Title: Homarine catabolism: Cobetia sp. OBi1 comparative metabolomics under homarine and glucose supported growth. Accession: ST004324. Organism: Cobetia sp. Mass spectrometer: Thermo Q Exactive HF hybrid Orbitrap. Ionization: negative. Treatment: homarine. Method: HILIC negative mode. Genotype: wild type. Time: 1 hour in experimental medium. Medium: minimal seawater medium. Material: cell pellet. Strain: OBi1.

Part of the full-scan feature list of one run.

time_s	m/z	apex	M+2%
648	305.028	9.0e4	-
649	61.115	2.8e5	-
649	67.029	8.0e4	-
650	114.055	5.6e4	-
650	94.962	5.4e4	-
650	289.044	4.5e4	-
651	114.935	2.6e5	-
651	131.035	1.9e5	-
651	130.040	1.6e5	-
651	454.120	1.3e5	-
651	133.051	1.2e5	-
651	159.067	1.1e5	-
651	339.904	1.1e5	-
651	172.062	7.6e4	-
651	116.024	5.7e4	-
652	157.051	1.7e5	-
652	330.068	1.7e5	-
652	125.899	1.6e5	-
652	433.099	1.5e5	-
652	61.027	8.4e4	-
652	159.029	4.0e4	-
654	161.045	1.8e5	-
654	112.014	3.5e4	-
655	519.015	1.2e5	-
655	118.050	7.2e4	-
655	154.086	3.5e4	-
657	346.872	2.1e5	-
657	122.035	1.7e5	-
657	228.070	1.6e5	-
657	348.870	1.5e5	-
657	300.980	4.5e4	-
657	94.740	4.1e4	-
657	239.140	3.7e4	-
658	286.912	1.5e5	-
658	93.020	6.2e4	-
658	61.009	3.5e4	-
659	140.985	1.4e5	-
659	128.009	4.2e4	-
659	171.138	4.1e4	-
659	235.122	3.0e4	-
660	146.024	2.2e5	-
660	235.953	2.2e5	-
660	157.011	9.7e4	-
660	212.877	8.9e4	-
660	211.277	8.7e4	-
660	447.123	7.1e4	-
660	93.000	6.3e4	-
660	169.098	4.0e4	-
661	141.000	2.6e5	-
661	148.112	1.2e5	-
661	283.638	9.0e4	-
661	353.009	7.7e4	-
661	283.629	7.2e4	-
661	158.058	5.7e4	-
661	159.011	5.3e4	-
661	158.016	5.0e4	-
661	146.096	5.0e4	-
661	99.044	4.7e4	-
661	110.024	3.2e4	-
662	179.043	1.5e5	-
662	195.051	6.5e4	-
662	258.081	4.2e4	-
663	76.987	7.0e4	-
663	154.061	6.1e4	-
663	136.947	4.2e4	-
663	94.963	7.6e4	-
663	111.008	4.3e4	-
663	101.034	3.8e4	-
663	84.027	3.8e4	-
664	137.940	2.8e5	-
664	351.041	2.6e5	-
664	337.113	1.5e5	-
664	233.924	1.4e5	-
664	77.968	1.3e5	-
664	370.869	7.1e4	-
664	61.027	6.0e4	-
664	197.054	5.2e4	-
664	68.024	4.9e4	-
664	112.014	4.6e4	-
664	241.044	4.4e4	-
664	139.050	4.4e4	-
664	134.960	3.3e4	-
665	155.946	1.9e5	-
665	89.023	1.4e5	-
665	96.008	1.0e5	-
665	179.056	9.7e4	-
665	96.056	8.3e4	-
665	82.960	8.2e4	-
665	337.125	7.6e4	-
665	94.996	6.9e4	-
665	409.005	6.3e4	-
665	195.905	5.9e4	-
665	176.025	5.8e4	-
665	219.036	4.2e4	-
665	164.046	3.1e4	-
666	292.892	2.5e5	-
666	663.105	1.5e5	-
666	540.054	1.4e5	-
666	61.005	4.7e4	-
666	218.963	4.2e4	-
666	172.007	3.4e4	-
667	78.966	9.4e4	-
667	336.899	6.9e4	-
667	93.045	4.6e4	-
667	116.034	3.7e4	-
667	166.061	3.0e4	-
668	148.051	2.7e5	-
668	122.035	2.7e5	-
668	131.035	2.6e5	-
668	136.051	2.5e5	-
668	155.058	2.5e5	-
668	171.067	2.2e5	-
668	130.040	2.1e5	-
668	150.066	2.0e5	-
668	110.035	1.9e5	-
668	118.040	1.7e5	-
668	107.024	1.6e5	-
668	157.051	1.6e5	-
668	90.009	1.5e5	-
668	186.078	1.5e5	-
668	159.066	1.4e5	-
668	108.019	1.4e5	-
668	149.046	1.1e5	-
668	65.997	9.5e4	-
668	234.921	9.2e4	-
668	146.071	9.1e4	-
668	198.078	8.2e4	-
668	134.071	7.8e4	-
668	288.909	7.6e4	-
668	133.040	7.0e4	-
668	135.055	6.7e4	-
668	108.056	6.7e4	-
668	160.051	5.6e4	-
668	146.035	5.4e4	-
668	161.082	4.9e4	-
668	115.014	4.7e4	-
668	202.073	4.4e4	-
668	298.990	4.3e4	-
668	190.073	4.2e4	-
668	175.954	3.2e4	-
668	228.088	3.1e4	-
669	95.984	6.2e4	-
669	176.928	4.1e4	-
669	195.939	3.5e4	-
670	61.998	1.0e5	-
670	134.972	6.0e4	-
671	234.932	5.4e4	-
671	664.108	4.5e4	-
671	355.054	3.8e4	-
671	274.881	3.0e4	-
672	113.023	1.4e5	-
672	215.083	4.1e4	-
672	169.097	3.0e4	-
673	194.939	2.8e5	-
673	104.034	2.6e5	-
673	61.002	1.9e5	-
673	212.018	9.0e4	-
673	143.034	7.7e4	-
673	215.009	7.4e4	-
673	94.962	6.2e4	-
673	206.163	5.8e4	-
673	278.001	4.5e4	-
673	162.959	4.0e4	-
673	116.958	3.3e4	-
674	332.884	5.0e4	-
674	293.891	4.8e4	-
674	404.559	3.3e4	-
675	313.931	8.2e4	-
675	235.121	3.8e4	-
676	76.003	7.5e4	-
676	227.057	7.4e4	-
676	84.019	6.3e4	-
676	94.997	5.1e4	-
676	166.957	4.2e4	-
676	122.966	3.3e4	-
676	95.220	3.1e4	-
677	74.993	1.1e5	-
677	157.011	9.0e4	-
677	272.883	5.1e4	-
678	241.012	1.8e5	-
678	465.991	5.0e4	-
678	123.008	2.8e4	-
679	236.030	9.6e4	-
679	119.060	3.4e4	-
679	202.073	2.9e4	-
680	388.014	1.9e5	-
680	242.052	6.4e4	-
680	165.077	4.7e4	-
680	189.059	4.6e4	-
680	254.698	4.2e4	-
680	84.027	4.0e4	-
680	101.034	3.5e4	-
681	429.104	4.6e4	-
681	183.067	3.1e4	-
682	383.084	1.5e5	-
682	117.018	1.2e5	-
682	321.012	9.6e4	-
682	208.020	5.5e4	-
682	61.005	5.4e4	-
682	256.236	9.3e4	-
682	322.008	6.2e4	-
682	243.027	3.8e4	-
682	133.059	3.7e4	-
682	185.010	3.5e4	-
682	398.989	3.2e4	-
683	307.080	6.6e4	-
683	361.102	5.8e4	-
683	405.065	4.4e4	-
683	169.030	4.1e4	-
683	61.010	3.6e4	-
684	315.070	6.2e4	-
684	143.070	3.3e4	-
685	105.935	1.2e5	-
685	293.099	9.4e4	-
685	326.110	6.9e4	-
685	139.937	6.7e4	-
685	146.503	4.0e4	-
686	568.205	1.0e5	-
686	125.899	9.9e4	-
686	245.971	3.8e4	-
687	337.063	1.7e5	-
687	147.042	1.3e5	-
687	119.024	4.3e4	-
687	89.013	3.9e4	-
687	484.118	3.2e4	-
688	74.024	1.4e5	-
688	129.018	7.6e4	-
688	331.055	6.2e4	-
688	329.030	6.0e4	-
688	487.364	4.6e4	-
688	337.052	4.3e4	-
688	487.345	4.3e4	-
688	184.062	3.5e4	-
689	499.199	1.6e5	-
689	186.025	5.6e4	-
689	669.237	4.3e4	-
689	145.589	4.0e4	-
689	84.027	4.0e4	-
690	131.035	2.0e5	-
690	66.008	1.7e5	-
690	122.035	1.6e5	-
690	296.038	9.2e4	-
690	134.071	8.6e4	-
690	140.045	6.5e4	-
690	216.089	5.4e4	-
690	135.067	4.5e4	-
690	98.035	4.4e4	-
690	691.219	3.5e4	-
691	397.988	1.6e5	-
691	100.039	7.8e4	-
691	171.019	6.9e4	-
691	154.086	3.8e4	-
692	416.145	1.5e5	-
692	164.011	5.0e4	-
692	120.030	3.9e4	-
693	61.005	6.6e4	-
693	159.011	5.4e4	-
694	98.024	2.3e5	-
694	80.916	1.9e5	-
694	78.918	1.6e5	-
694	215.033	1.4e5	-
694	210.931	1.3e5	-
694	125.899	1.3e5	-
694	268.076	1.3e5	-
694	160.061	1.3e5	-
694	522.184	1.0e5	-
694	391.123	9.1e4	-
694	212.017	8.5e4	-
694	61.027	7.1e4	-
694	134.864	6.4e4	-
694	184.001	5.8e4	-
694	348.870	4.8e4	-
694	68.024	4.8e4	-
695	399.155	1.2e5	-
695	116.024	9.9e4	-
695	355.154	8.8e4	-
695	69.008	8.8e4	-
695	208.020	7.7e4	-
695	165.077	5.8e4	-
695	109.941	5.6e4	-
695	341.993	5.5e4	-
695	266.940	4.5e4	-
695	191.056	3.9e4	-
695	97.972	2.8e4	-
696	61.009	3.9e4	-
696	135.035	3.7e4	-
697	375.131	1.9e5	-
697	76.987	9.9e4	-
697	61.036	7.3e4	-
697	84.019	5.9e4	-
697	95.984	5.3e4	-
697	465.141	5.1e4	-
697	184.062	4.6e4	-
697	191.093	4.0e4	-
697	143.070	3.8e4	-
698	214.080	2.9e5	-
698	120.056	2.8e5	-
698	105.045	2.5e5	-
698	130.040	2.3e5	-
698	131.035	2.3e5	-
698	90.009	2.0e5	-
698	133.051	1.7e5	-
698	124.051	1.7e5	-
698	159.067	1.6e5	-
698	93.008	1.5e5	-
698	162.066	1.4e5	-
698	78.958	1.4e5	-
698	114.018	1.3e5	-
698	144.056	9.0e4	-
698	173.083	8.9e4	-
698	212.133	7.7e4	-
698	187.062	7.4e4	-
698	146.071	7.4e4	-
698	89.013	6.8e4	-
698	108.056	6.7e4	-
698	160.051	5.9e4	-
698	164.082	5.1e4	-
698	242.052	4.2e4	-
698	120.019	3.8e4	-
698	200.094	3.6e4	-
699	134.035	1.9e5	-
699	61.998	1.1e5	-
699	152.046	5.6e4	-
699	161.082	5.1e4	-
699	107.037	4.4e4	-
699	225.089	4.1e4	-
699	201.078	4.0e4	-
700	341.109	7.4e4	-
700	164.046	3.8e4	-
700	123.008	3.3e4	-
700	159.029	3.0e4	-
701	486.186	6.1e4	-
701	88.987	3.6e4	-
701	63.961	3.4e4	-
702	305.996	9.8e4	-
702	157.011	8.4e4	-
702	116.958	3.6e4	-
703	174.961	8.7e4	-
703	243.099	3.7e4	-
704	218.963	3.9e4	-
705	82.040	2.7e5	-
705	154.011	1.1e5	-
705	313.931	7.8e4	-
705	166.061	5.0e4	-
705	154.061	4.6e4	-
705	95.984	4.6e4	-
705	94.037	3.6e4	-
705	131.082	3.3e4	-
706	122.035	1.5e5	-
706	107.024	1.4e5	-
706	65.997	9.6e4	-
706	110.043	6.1e4	-
706	210.078	5.7e4	-
706	94.997	5.0e4	-
706	110.024	4.6e4	-
706	191.057	3.7e4	-
706	184.937	2.9e4	-
707	235.121	6.5e4	-
707	143.034	5.1e4	-
707	194.004	4.6e4	-
707	135.030	3.9e4	-
707	111.936	2.8e4	-
708	310.902	2.6e5	-
708	199.170	6.3e4	-
708	84.989	4.4e4	-
709	61.001	2.2e5	-
709	155.946	1.4e5	-
709	233.924	8.8e4	-
709	332.884	6.3e4	-
709	94.963	4.4e4	-
709	212.937	3.8e4	-
710	292.891	1.3e5	-
710	370.869	4.6e4	-
710	293.891	2.9e4	-
711	98.060	8.3e4	-
711	234.921	5.8e4	-
712	300.049	1.1e5	-
712	312.899	4.7e4	-
712	221.154	3.4e4	-
712	208.022	3.1e4	-
712	156.954	2.8e4	-
713	211.001	1.4e5	-
713	212.131	6.9e4	-
713	99.055	2.8e4	-
714	102.055	1.2e5	-
714	156.943	8.6e4	-
714	176.928	4.5e4	-
714	311.169	3.7e4	-
714	170.996	3.5e4	-
715	290.068	5.9e4	-
715	119.024	5.8e4	-
715	216.921	3.5e4	-
716	159.029	4.3e4	-
716	354.866	3.3e4	-
716	270.082	3.3e4	-
717	148.051	2.7e5	-
717	131.035	2.4e5	-
717	171.067	2.0e5	-
717	150.066	1.7e5	-
717	121.040	1.2e5	-
